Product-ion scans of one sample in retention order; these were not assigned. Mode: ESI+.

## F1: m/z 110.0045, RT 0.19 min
82.008:93 / 83.011:25 / 86.986:100 / 87.987:14 / 96.999:11 / 100.018:94 / 101.024:19 / 104.997:65 / 106.000:18 / 110.002:84

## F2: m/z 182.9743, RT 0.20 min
113.959:9 / 131.977:10 / 141.954:18 / 148.973:16 / 155.094:9 / 159.966:100 / 169.049:11 / 177.969:11 / 181.053:9 / 182.977:85

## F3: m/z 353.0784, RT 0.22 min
174.937:29 / 182.034:16 / 188.949:16 / 203.048:16 / 209.048:16 / 219.023:17 / 263.072:18 / 264.073:21 / 265.075:14 / 353.082:100

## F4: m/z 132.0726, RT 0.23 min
87.037:3 / 90.049:14 / 114.061:1 / 114.085:4 / 132.073:100

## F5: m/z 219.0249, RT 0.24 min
128.065:6 / 130.048:6 / 142.084:8 / 148.058:14 / 160.057:6 / 170.033:6 / 172.059:6 / 200.038:11 / 204.051:6 / 219.025:100

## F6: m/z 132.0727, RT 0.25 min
87.039:1 / 90.049:11 / 114.060:1 / 114.085:1 / 132.073:100

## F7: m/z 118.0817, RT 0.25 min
100.071:44 / 101.053:73 / 108.955:5 / 118.082:100

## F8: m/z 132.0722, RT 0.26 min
84.954:1 / 85.012:1 / 87.039:2 / 90.049:12 / 114.062:1 / 114.085:3 / 115.049:1 / 129.057:1 / 132.072:100

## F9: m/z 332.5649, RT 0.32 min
103.054:7 / 136.060:8 / 149.057:100 / 150.062:13 / 183.067:8 / 185.108:7 / 240.126:7 / 263.058:8 / 291.050:12 / 306.052:7

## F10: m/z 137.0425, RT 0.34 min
98.976:8 / 121.010:5 / 137.042:100

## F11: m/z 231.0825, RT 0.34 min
111.076:15 / 128.062:18 / 157.064:18 / 170.913:17 / 185.955:19 / 188.083:14 / 191.063:21 / 212.103:14 / 213.030:14 / 231.082:100

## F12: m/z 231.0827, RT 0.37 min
90.942:13 / 138.957:22 / 142.008:18 / 145.005:22 / 161.982:20 / 165.019:18 / 200.096:35 / 225.029:13 / 231.084:100

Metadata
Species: Homo sapiens
Mass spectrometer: maXis
This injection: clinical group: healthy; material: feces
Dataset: DrugMetabolism
Accession: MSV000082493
